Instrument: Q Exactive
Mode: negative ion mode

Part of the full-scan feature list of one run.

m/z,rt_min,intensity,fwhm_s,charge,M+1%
364.042,11.26,1.0e5,21,-,-
381.069,11.26,8.1e4,4,-,-
422.776,11.28,5.5e4,12,-,-
112.988,11.28,3.8e5,10,-,-
104.036,11.28,3.2e5,12,-,-
98.967,11.28,1.7e5,9,-,-
91.022,11.28,1.6e5,433,-,-
96.978,11.28,1.3e5,138,-,-
536.069,11.28,5.2e4,6,-,-
409.045,11.28,5.1e4,6,-,-
323.063,11.28,4.4e4,9,-,-
392.029,11.30,4.9e4,10,-,-
176.021,11.31,3.5e5,12,-,-
207.007,11.31,3.5e5,7,-,-
362.042,11.31,2.3e5,20,-,-
246.019,11.31,9.6e4,4,-,-
381.039,11.31,9.2e4,13,-,-
795.056,11.31,9.0e4,7,-,-
527.067,11.31,7.8e4,3,-,-
157.087,11.31,7.4e4,6,-,-
230.001,11.31,5.6e4,7,-,-
346.058,11.31,4.4e4,10,-,-
379.068,11.33,5.5e4,15,-,-
142.051,11.33,1.6e5,13,-,-
129.056,11.33,1.3e5,19,-,-
114.020,11.33,1.3e5,203,-,-
438.009,11.33,1.2e5,4,-,-
171.139,11.33,9.5e4,21,-,-
159.030,11.33,9.5e4,7,-,-
102.020,11.33,9.0e4,16,-,-
421.990,11.33,7.9e4,4,-,-
439.023,11.33,7.2e4,24,-,-
570.965,11.33,6.9e4,6,-,-
227.202,11.33,6.5e4,84,-,-
230.987,11.33,6.0e4,3,-,-
279.060,11.33,5.5e4,4,-,-
394.016,11.33,5.1e4,9,-,-
116.035,11.36,1.5e5,45,-,-
113.036,11.36,1.5e5,27,-,-
143.072,11.36,8.9e4,23,-,-
145.051,11.36,8.8e4,6,-,-
319.045,11.36,8.2e4,16,-,-
130.023,11.36,7.7e4,10,-,-
438.023,11.38,2.7e5,34,-,-
73.030,11.38,1.3e5,42,-,-
432.092,11.38,9.3e4,12,-,-
421.802,11.38,9.0e4,16,-,-
359.074,11.38,8.4e4,13,-,-
118.023,11.38,6.2e4,15,-,-
233.155,11.38,5.8e4,7,-,-
307.027,11.38,5.3e4,5,-,-
423.271,11.38,5.3e4,10,-,-
423.799,11.38,4.3e4,5,-,-
423.213,11.38,4.1e4,6,-,-
449.034,11.40,1.0e5,8,-,-
241.012,11.41,2.3e5,12,-,-
452.994,11.41,1.8e5,38,-,-
353.044,11.41,6.2e4,12,-,-
277.145,11.41,5.9e4,10,-,-
423.087,11.41,5.6e4,6,-,-
123.902,11.41,5.1e4,15,-,-
426.085,11.41,4.9e4,9,-,-
309.047,11.41,3.9e4,9,-,-
459.002,11.43,2.8e5,35,-,-
310.989,11.43,1.3e5,35,-,-
429.089,11.43,9.8e4,14,-,-
304.983,11.43,7.1e4,29,-,-
220.179,11.43,6.1e4,9,-,-
259.023,11.43,4.6e4,13,-,-
338.074,11.43,3.9e4,13,-,-
280.984,11.43,3.8e4,4,-,-
425.081,11.46,2.7e5,12,-,-
256.237,11.46,6.1e4,18,-,-
422.934,11.46,6.0e4,9,-,-
156.067,11.46,5.6e4,6,-,-
655.087,11.46,5.6e4,9,-,-
122.025,11.46,5.0e4,23,-,-
232.041,11.46,4.6e4,4,-,-
460.005,11.46,4.2e4,36,-,-
539.070,11.46,4.1e4,6,-,-
157.012,11.48,3.7e5,53,-,-
112.988,11.48,3.0e5,9,-,-
207.093,11.48,1.1e5,15,-,-
177.041,11.48,8.3e4,12,-,-
557.082,11.48,5.1e4,12,-,-
480.984,11.48,4.4e4,24,-,-
441.070,11.48,4.1e4,12,-,-
282.021,11.48,3.7e4,3,-,-
233.155,11.50,4.8e4,14,-,-
110.025,11.51,4.9e5,130,-,-
341.074,11.51,1.8e5,12,1,6
177.030,11.51,1.1e5,13,-,-
114.056,11.51,6.6e4,53,-,-
82.030,11.51,5.2e4,27,-,-
381.009,11.51,4.3e4,6,-,-
309.993,11.51,3.8e4,26,-,-
135.038,11.53,2.4e5,8,-,-
95.980,11.53,1.7e5,335,-,-
465.090,11.53,8.5e4,35,-,-
511.107,11.53,7.7e4,11,-,-
